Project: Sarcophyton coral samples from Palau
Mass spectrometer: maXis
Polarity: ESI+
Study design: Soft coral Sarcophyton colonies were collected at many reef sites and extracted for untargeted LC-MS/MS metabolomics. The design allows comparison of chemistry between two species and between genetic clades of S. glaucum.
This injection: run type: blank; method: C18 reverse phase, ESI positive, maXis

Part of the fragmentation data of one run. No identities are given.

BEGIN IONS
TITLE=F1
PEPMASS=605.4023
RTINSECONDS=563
115.9372 2
161.0336 3
179.0478 6
184.8684 7
197.0587 4
207.0457 8
225.0590 36
226.0609 11
281.1222 4
284.8032 3
339.1929 2
346.7752 3
352.7881 2
381.1509 4
433.2484 10
434.2510 4
489.3087 3
490.3087 9
491.3089 2
493.2718 10
494.2722 4
545.3806 14
546.3929 4
547.3861 2
590.6646 4
602.4401 46
603.4407 16
605.4016 100
END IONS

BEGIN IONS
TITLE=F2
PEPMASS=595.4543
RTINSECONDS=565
90.9435 1
132.9604 1
181.0636 1
184.8672 2
190.1060 1
190.8780 1
255.1431 2
284.7983 4
310.3012 2
313.1880 7
325.2001 1
341.1955 1
352.7886 1
356.3852 1
503.2797 1
592.6733 9
593.4158 1
593.6780 2
595.4538 100
END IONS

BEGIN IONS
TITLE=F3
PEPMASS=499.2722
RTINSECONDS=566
80.9137 2
90.9426 2
109.0359 3
150.0477 1
153.0287 3
158.9431 2
162.8833 2
181.0265 6
182.0262 1
182.8756 1
184.8674 11
226.9346 3
252.8640 2
284.7974 2
285.8044 2
320.8618 2
442.2122 1
497.2768 1
497.3758 2
499.2703 100
END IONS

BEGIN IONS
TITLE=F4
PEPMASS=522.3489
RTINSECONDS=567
184.8687 6
190.8816 7
252.8562 4
253.0292 5
254.0404 3
310.0956 4
365.1643 4
407.2311 31
408.2354 11
519.2542 5
519.3638 100
520.2642 3
520.3657 55
END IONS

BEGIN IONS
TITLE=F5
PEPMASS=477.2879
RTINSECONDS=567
80.9123 5
91.0211 15
147.0919 26
176.9906 11
184.8645 5
205.1418 5
253.0276 100
271.0406 20
309.0934 54
310.0930 15
319.3221 5
363.1685 5
365.1565 33
384.1711 5
445.0222 5
END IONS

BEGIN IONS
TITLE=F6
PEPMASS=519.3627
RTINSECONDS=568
184.8689 1
190.8812 2
237.1279 3
284.7976 1
355.1788 2
365.1576 2
407.2338 19
408.2372 5
500.4737 2
517.3846 37
519.3632 100
END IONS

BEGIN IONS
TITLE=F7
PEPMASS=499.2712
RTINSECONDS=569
107.9364 5
109.0342 28
125.0338 5
137.0316 8
153.0305 20
154.0333 11
158.9369 7
162.8818 6
180.0314 4
181.0280 100
182.0323 7
184.8654 16
191.0990 4
242.8276 5
252.8675 4
284.8015 9
285.7972 5
346.7784 7
497.3976 4
499.2729 39
END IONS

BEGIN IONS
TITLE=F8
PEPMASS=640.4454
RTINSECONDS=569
97.0704 2
158.9392 2
162.8809 1
163.0489 1
184.8685 6
200.9335 6
207.0444 1
235.0402 1
253.0594 1
262.2396 8
263.2413 2
271.0665 1
280.2497 3
282.8048 2
284.8018 6
285.7978 1
311.2879 1
337.1878 1
341.1966 1
446.4327 1
500.4823 18
501.4798 7
502.4945 3
516.4772 1
518.4903 33
519.4926 11
625.5097 3
640.4460 100
END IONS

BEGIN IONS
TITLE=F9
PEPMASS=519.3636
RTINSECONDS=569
237.1292 7
407.2316 16
408.2419 3
517.3832 100
519.3633 78
END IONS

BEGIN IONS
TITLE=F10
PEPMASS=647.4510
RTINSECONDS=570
90.9430 5
109.0715 4
158.9427 5
162.8854 3
184.8679 6
204.0463 4
262.2365 12
263.2408 6
264.2516 17
280.2510 9
281.2541 6
339.1844 7
441.2898 5
501.4856 18
502.4938 29
503.4988 7
517.3126 5
518.4792 4
519.4916 18
520.5017 26
521.5103 9
522.5210 6
535.3227 18
536.3348 4
587.5461 3
628.5399 3
645.3696 3
647.4509 100
END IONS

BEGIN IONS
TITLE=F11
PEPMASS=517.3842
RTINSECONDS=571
80.9140 2
184.8683 5
211.0738 3
218.0606 2
226.8631 2
237.1280 7
242.8293 3
284.7969 4
407.2334 3
515.3503 5
517.3822 100
END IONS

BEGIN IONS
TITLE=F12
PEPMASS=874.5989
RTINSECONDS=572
113.1012 4
120.9394 10
121.0759 4
146.9566 4
184.0549 9
189.9660 4
207.9788 100
208.9823 6
317.2411 3
667.6015 38
668.6066 17
669.6024 6
685.6326 3
686.6156 5
687.6252 3
689.5850 12
690.5864 8
707.6049 4
787.5703 19
788.5760 4
813.5773 7
814.5833 7
871.5426 4
872.5677 4
872.6516 9
874.5977 38
END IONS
